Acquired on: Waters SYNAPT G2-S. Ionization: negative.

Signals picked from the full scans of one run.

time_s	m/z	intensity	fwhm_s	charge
157	419.189	1.4e3	5	-
157	387.128	1.2e3	6	-
157	343.138	1.2e3	7	-
157	212.093	9.3e2	6	-
157	271.154	9.2e2	15	-
157	417.117	7.5e2	3	-
157	447.018	7.0e2	14	-
157	243.033	6.4e2	4	-
157	204.031	3.6e2	9	-
157	445.170	3.5e2	6	-
158	349.148	2.1e3	4	-
158	263.112	1.8e3	4	-
158	337.149	1.8e3	7	-
158	317.123	1.5e3	33	-
158	417.083	1.3e3	7	-
158	227.092	1.2e3	4	-
158	387.092	8.6e2	9	-
158	253.108	7.2e2	7	-
158	369.116	6.9e2	16	-
158	538.156	5.8e2	8	-
158	301.085	5.3e2	7	-
158	211.061	5.3e2	5	-
158	395.093	5.2e2	8	-
158	269.138	4.6e2	24	-
158	209.081	4.4e2	8	-
158	254.103	3.7e2	15	-
158	415.194	3.0e2	10	-
159	253.051	4.8e3	4	-
159	107.050	3.0e3	3	-
159	264.089	2.8e3	4	-
159	498.198	2.8e3	4	-
159	201.113	2.7e3	4	-
159	217.108	2.2e3	8	-
159	590.278	2.1e3	18	1
159	151.040	1.9e3	4	-
159	477.099	1.2e3	5	-
159	565.116	1.1e3	5	-
159	436.221	1.0e3	3	-
159	116.050	7.0e2	7	-
159	467.035	6.8e2	7	-
159	389.179	3.9e2	25	-
159	229.017	3.8e2	18	-
160	378.156	2.3e3	7	-
160	431.189	1.7e3	6	-
160	377.179	1.2e3	12	-
160	309.099	1.0e3	5	-
160	225.076	9.9e2	5	-
160	453.104	8.2e2	4	-
160	695.176	7.7e2	7	-
160	383.133	6.7e2	7	-
160	299.149	5.7e2	4	-
161	325.091	3.3e3	3	-
161	319.138	1.9e3	8	-
161	228.124	1.9e3	4	-
161	419.132	1.7e3	3	-
161	355.101	1.6e3	3	-
161	309.144	1.5e3	5	-
161	245.139	1.2e3	7	-
161	290.106	1.2e3	4	-
161	763.131	6.9e2	8	-
161	230.013	6.9e2	6	-
161	283.117	6.4e2	6	-
161	197.082	6.3e2	11	-
161	483.077	4.6e2	7	-
161	358.126	4.3e2	8	-
162	293.015	5.0e3	7	-
162	215.092	3.5e3	5	-
162	241.108	3.4e3	4	-
162	333.154	2.4e3	4	-
162	171.103	2.0e3	4	-
162	609.177	1.8e3	6	-
162	127.076	1.5e3	4	-
162	187.097	1.5e3	5	-
162	242.105	7.7e2	8	-
162	477.062	5.5e2	3	-
162	275.113	4.7e2	5	-
162	330.099	3.8e2	10	-
162	413.180	3.5e2	17	-
163	129.056	4.2e3	4	-
163	365.082	2.8e3	4	-
163	477.173	1.6e3	6	-
163	204.067	1.2e3	4	-
163	358.093	9.6e2	3	-
163	199.098	9.6e2	10	-
163	541.025	8.7e2	18	-
163	145.087	6.2e2	5	-
163	289.073	5.3e2	7	-
163	461.238	5.0e2	17	-
163	273.170	5.0e2	8	-
163	467.153	4.7e2	6	-
163	237.076	4.2e2	10	-
163	350.126	4.1e2	8	-
163	315.107	3.9e2	12	-
163	447.185	3.7e2	13	-
163	267.095	3.7e2	12	-
163	331.175	3.4e2	7	-
164	206.082	5.2e3	5	-
164	306.137	5.2e3	5	-
164	113.024	4.5e3	5	-
164	320.116	2.3e3	6	-
